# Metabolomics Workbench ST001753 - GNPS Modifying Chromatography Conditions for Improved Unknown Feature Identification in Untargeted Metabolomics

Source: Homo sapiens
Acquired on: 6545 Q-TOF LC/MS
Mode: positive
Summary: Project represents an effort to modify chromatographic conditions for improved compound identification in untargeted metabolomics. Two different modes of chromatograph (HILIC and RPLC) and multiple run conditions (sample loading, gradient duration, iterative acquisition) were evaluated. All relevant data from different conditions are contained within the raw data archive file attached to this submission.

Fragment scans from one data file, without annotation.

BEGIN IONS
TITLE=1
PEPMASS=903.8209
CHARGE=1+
603.533 41
604.537 100
605.544 11
630.551 4
903.817 41
END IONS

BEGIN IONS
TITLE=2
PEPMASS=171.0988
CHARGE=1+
53.948 68
67.056 28
68.936 39
83.047 22
83.056 7
93.972 18
97.939 100
END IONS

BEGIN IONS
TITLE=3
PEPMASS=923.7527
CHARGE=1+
45.984 3
167.102 1
226.946 3
227.228 1
295.157 2
348.654 1
523.940 2
741.242 1
793.563 1
921.697 1
923.744 100
END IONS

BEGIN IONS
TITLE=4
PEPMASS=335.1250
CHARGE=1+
46.064 4
67.056 8
88.977 2
90.974 15
91.056 2
140.031 9
198.974 9
267.052 4
274.078 15
289.778 6
305.030 8
317.273 9
332.933 3
335.124 100
END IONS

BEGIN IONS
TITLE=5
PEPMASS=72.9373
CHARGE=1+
43.018 6
45.034 56
45.051 9
53.039 5
55.935 39
72.937 100
END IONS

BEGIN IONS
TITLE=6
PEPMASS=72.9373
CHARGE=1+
41.040 16
43.017 20
43.054 2
45.034 48
45.058 23
55.053 5
55.935 49
58.064 13
72.936 100
END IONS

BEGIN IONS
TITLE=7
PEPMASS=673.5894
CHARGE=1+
116.113 1
121.049 1
165.158 1
187.145 1
226.882 1
278.244 1
305.245 16
305.861 1
306.253 2
369.346 2
401.845 1
545.781 1
641.512 1
671.237 1
673.586 100
END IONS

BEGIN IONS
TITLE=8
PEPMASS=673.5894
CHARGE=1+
226.946 3
255.188 1
273.262 1
305.245 23
306.244 1
327.829 1
330.908 2
369.345 3
537.874 1
577.798 3
613.555 2
673.589 100
END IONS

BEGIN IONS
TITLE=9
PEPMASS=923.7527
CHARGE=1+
369.157 1
494.798 1
513.863 1
678.980 2
720.781 1
787.744 1
830.943 1
923.744 100
END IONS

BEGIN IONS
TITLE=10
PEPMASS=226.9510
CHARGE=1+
73.039 32
90.977 100
167.018 15
195.091 4
END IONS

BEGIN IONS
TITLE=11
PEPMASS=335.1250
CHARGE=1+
64.977 13
81.031 6
159.987 14
184.917 22
184.959 1
205.120 8
228.872 13
245.771 17
251.118 6
260.150 6
274.803 9
279.069 5
288.943 11
305.026 2
335.123 100
END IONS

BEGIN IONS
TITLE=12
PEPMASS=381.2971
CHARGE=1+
61.039 8
64.978 12
73.038 7
90.976 22
111.979 12
140.106 22
141.050 6
147.077 2
245.934 3
271.130 10
275.791 1
348.972 4
381.296 100
END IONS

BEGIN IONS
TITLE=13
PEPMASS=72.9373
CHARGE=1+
41.039 32
42.033 8
43.017 12
44.049 6
44.999 36
45.013 24
45.034 71
45.362 8
55.935 100
56.027 5
56.049 23
72.936 78
END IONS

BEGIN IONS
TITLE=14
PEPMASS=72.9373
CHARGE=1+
44.014 28
44.051 25
44.151 4
45.034 89
55.934 75
56.050 10
72.937 100
END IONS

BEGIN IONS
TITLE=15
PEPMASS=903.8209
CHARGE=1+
94.070 5
266.249 5
339.282 6
484.835 5
576.497 5
577.506 6
578.520 19
601.515 10
602.523 26
603.531 45
604.536 100
605.542 14
606.553 21
629.549 5
630.550 19
688.302 5
886.790 18
903.815 78
END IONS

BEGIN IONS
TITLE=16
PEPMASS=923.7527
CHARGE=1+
100.113 2
226.945 2
309.201 1
693.886 1
711.446 1
808.989 1
855.734 1
883.006 1
923.746 100
END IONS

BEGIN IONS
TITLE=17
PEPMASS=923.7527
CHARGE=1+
62.895 1
90.975 2
226.953 3
298.255 1
578.853 1
615.422 2
678.954 1
720.799 1
859.679 1
903.449 2
918.097 1
923.743 100
END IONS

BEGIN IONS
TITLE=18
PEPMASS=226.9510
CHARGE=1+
69.070 9
90.976 100
100.114 4
111.044 4
137.006 6
167.019 7
170.865 16
181.986 6
END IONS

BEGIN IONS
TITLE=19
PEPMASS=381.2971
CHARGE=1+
74.095 73
90.975 86
91.001 7
137.087 28
173.087 17
184.887 12
185.204 7
229.071 25
239.111 10
251.943 22
277.220 6
286.853 70
314.176 9
337.230 20
363.283 12
381.295 100
END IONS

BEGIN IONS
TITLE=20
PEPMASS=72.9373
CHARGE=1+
41.040 32
42.033 9
43.019 8
44.050 9
45.034 69
47.028 18
55.935 75
56.056 4
72.937 100
END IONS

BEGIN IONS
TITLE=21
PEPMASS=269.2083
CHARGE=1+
73.040 61
83.085 52
138.957 34
178.870 14
225.021 33
226.248 6
269.207 100
END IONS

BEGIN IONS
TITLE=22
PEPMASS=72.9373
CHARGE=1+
43.019 21
43.034 14
44.049 11
45.034 24
45.244 4
55.935 100
57.032 9
72.937 69
END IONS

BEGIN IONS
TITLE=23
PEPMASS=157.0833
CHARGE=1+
50.952 7
52.948 100
55.056 12
56.013 25
83.928 16
84.946 22
96.938 41
97.939 33
100.933 17
119.033 18
125.071 4
157.083 22
END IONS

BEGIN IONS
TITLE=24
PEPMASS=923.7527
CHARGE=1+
71.086 1
226.950 1
289.940 1
430.917 1
454.957 1
565.952 1
702.823 1
702.858 1
741.879 1
855.828 1
904.477 1
923.743 100
END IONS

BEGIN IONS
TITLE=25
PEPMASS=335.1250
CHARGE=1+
90.977 18
135.114 40
144.992 13
167.121 11
183.115 39
188.915 27
211.016 18
225.140 15
257.966 4
303.233 5
304.089 34
333.173 38
335.126 100
END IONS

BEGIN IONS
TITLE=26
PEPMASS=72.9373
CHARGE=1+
41.038 12
42.035 22
43.018 27
44.014 15
44.050 12
45.016 8
45.034 62
55.054 9
55.935 100
56.050 8
58.029 7
71.067 9
72.937 99
END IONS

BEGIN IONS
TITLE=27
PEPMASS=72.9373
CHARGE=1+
41.038 7
44.049 35
45.034 31
45.053 9
55.935 100
56.050 7
72.937 65
END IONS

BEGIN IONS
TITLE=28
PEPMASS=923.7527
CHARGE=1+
602.836 1
634.744 1
651.794 1
677.959 1
678.963 1
820.591 1
923.746 100
END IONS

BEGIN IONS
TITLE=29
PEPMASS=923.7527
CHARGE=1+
528.910 1
583.872 1
609.814 1
652.800 1
719.710 2
806.989 1
923.744 100
END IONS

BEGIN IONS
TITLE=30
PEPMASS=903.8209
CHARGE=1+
95.084 5
122.105 5
123.118 6
226.952 5
263.236 6
264.238 5
307.190 4
339.286 5
341.307 5
342.310 4
601.515 24
602.521 71
603.530 43
604.537 94
605.544 21
606.552 68
607.561 8
868.781 4
886.797 20
903.819 100
END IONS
